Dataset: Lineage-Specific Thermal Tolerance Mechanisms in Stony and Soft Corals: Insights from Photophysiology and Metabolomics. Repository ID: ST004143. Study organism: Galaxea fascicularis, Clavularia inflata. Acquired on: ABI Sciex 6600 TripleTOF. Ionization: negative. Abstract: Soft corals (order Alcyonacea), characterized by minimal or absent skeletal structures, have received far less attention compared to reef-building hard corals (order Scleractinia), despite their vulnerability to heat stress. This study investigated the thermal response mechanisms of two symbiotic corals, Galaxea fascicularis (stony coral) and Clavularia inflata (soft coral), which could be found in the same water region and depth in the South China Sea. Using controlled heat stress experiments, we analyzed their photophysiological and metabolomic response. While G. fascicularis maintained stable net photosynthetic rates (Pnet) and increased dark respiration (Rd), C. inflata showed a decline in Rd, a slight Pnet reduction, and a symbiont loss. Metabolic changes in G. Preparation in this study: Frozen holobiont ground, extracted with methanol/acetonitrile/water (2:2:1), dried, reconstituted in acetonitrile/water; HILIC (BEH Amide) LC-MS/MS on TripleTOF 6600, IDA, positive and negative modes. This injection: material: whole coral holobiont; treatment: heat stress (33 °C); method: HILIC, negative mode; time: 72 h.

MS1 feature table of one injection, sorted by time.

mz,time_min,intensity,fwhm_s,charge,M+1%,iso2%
861.584,1.95,7.0e3,8,-,-,-
444.256,1.95,2.0e3,8,-,-,-
972.552,1.95,1.6e3,5,-,-,-
942.602,1.95,1.5e3,7,-,-,-
1018.567,1.96,1.3e4,16,1,52,-
832.583,1.96,1.3e4,10,1,46,41
267.125,1.96,9.0e3,7,-,-,-
619.367,1.96,7.4e3,9,-,-,-
929.519,1.96,5.7e3,14,1,65,-
185.045,1.96,3.2e3,42,-,-,-
884.610,1.96,3.1e3,7,-,-,-
835.566,1.96,3.0e3,6,-,-,-
717.570,1.96,2.4e3,5,-,-,-
259.012,1.96,2.0e3,12,-,-,-
243.044,1.96,2.0e3,7,-,-,-
912.620,1.96,1.8e3,5,-,-,-
970.568,1.96,1.6e3,5,-,-,-
849.576,1.96,1.6e3,3,-,-,-
1045.544,1.96,1.5e3,8,-,-,-
394.293,1.97,1.9e4,11,1,24,-
991.553,1.97,1.8e4,15,1,66,-
993.536,1.97,1.2e4,37,1,97,71
798.557,1.97,9.5e3,7,1,54,-
801.554,1.97,8.0e3,3,-,-,-
844.592,1.97,8.0e3,8,-,-,-
242.174,1.97,5.6e3,7,-,-,-
846.594,1.97,4.9e3,8,1,59,39
627.203,1.97,4.1e3,8,1,54,-
915.592,1.97,3.2e3,14,1,48,-
814.556,1.98,1.3e4,8,-,-,-
967.512,1.98,7.2e3,18,1,65,75
806.575,1.98,6.7e3,9,1,66,-
979.549,1.98,2.1e3,5,-,-,-
784.542,1.98,1.9e3,5,-,-,-
607.178,1.99,6.4e3,16,-,-,-
934.554,1.99,4.1e3,20,-,-,-
989.539,1.99,3.7e3,14,1,54,-
907.538,1.99,3.5e3,32,-,-,-
910.555,1.99,2.8e3,10,-,-,-
914.583,1.99,2.2e3,5,-,-,-
208.046,1.99,2.0e3,22,-,-,-
609.183,1.99,2.0e3,17,-,-,-
383.107,1.99,1.8e3,10,-,-,-
348.187,1.99,1.6e3,19,-,-,-
249.724,1.99,1.5e3,3,-,-,-
73.030,1.99,1.5e3,3,-,-,-
465.313,2.00,1.6e4,51,-,-,-
667.199,2.00,1.4e4,25,1,56,37
816.564,2.00,1.1e4,4,-,-,-
805.590,2.00,1.0e4,5,-,-,-
818.572,2.00,9.4e3,9,1,47,38
971.533,2.00,3.9e3,5,1,48,-
794.542,2.00,3.7e3,5,-,-,-
279.064,2.00,2.5e3,19,-,-,-
739.425,2.00,2.4e3,9,-,-,-
607.273,2.00,2.1e3,6,-,-,-
772.504,2.00,2.1e3,3,-,-,-
401.236,2.00,1.8e3,9,-,-,-
905.522,2.00,1.8e3,10,-,-,-
314.994,2.00,1.5e3,9,-,-,-
782.536,2.00,1.5e3,5,-,-,-
76.970,2.01,1.9e4,45,-,-,-
525.269,2.01,1.5e4,45,-,-,-
94.981,2.01,8.7e3,41,-,-,-
481.253,2.01,5.9e3,10,1,25,-
527.206,2.01,4.5e3,9,1,51,-
154.947,2.01,3.5e3,17,-,-,-
129.019,2.01,3.3e3,37,-,-,-
174.993,2.01,3.2e3,6,-,-,-
1104.548,2.01,3.1e3,7,1,55,-
554.273,2.01,2.9e3,9,-,-,-
206.990,2.01,2.8e3,19,-,-,-
311.221,2.01,1.9e3,5,-,-,-
538.239,2.01,1.7e3,7,-,-,-
790.550,2.03,6.0e3,5,-,-,-
358.166,2.03,4.2e3,18,-,-,-
191.019,2.03,4.2e3,22,-,-,-
254.011,2.03,4.1e3,9,-,-,-
716.288,2.03,3.6e3,4,-,-,-
309.132,2.03,3.3e3,43,-,-,-
188.002,2.03,2.8e3,9,-,-,-
670.192,2.03,2.5e3,7,-,-,-
289.178,2.03,2.3e3,9,-,-,-
225.030,2.03,2.3e3,11,-,-,-
438.159,2.03,2.2e3,8,-,-,-
1130.561,2.03,2.2e3,7,-,-,-
226.995,2.03,2.0e3,14,-,-,-
539.244,2.03,1.9e3,19,-,-,-
239.092,2.03,1.5e3,7,-,-,-
591.337,2.04,8.8e3,11,1,34,-
316.047,2.04,8.4e3,8,1,20,-
385.010,2.04,4.9e3,7,-,-,-
190.017,2.04,4.6e3,9,-,-,-
970.531,2.04,3.8e3,11,-,-,-
146.965,2.04,3.4e3,13,-,-,-
608.180,2.04,3.3e3,20,-,-,-
119.017,2.04,2.9e3,46,-,-,-
233.023,2.04,2.5e3,12,-,-,-
744.479,2.04,2.0e3,7,-,-,-
272.006,2.04,2.0e3,9,-,-,-
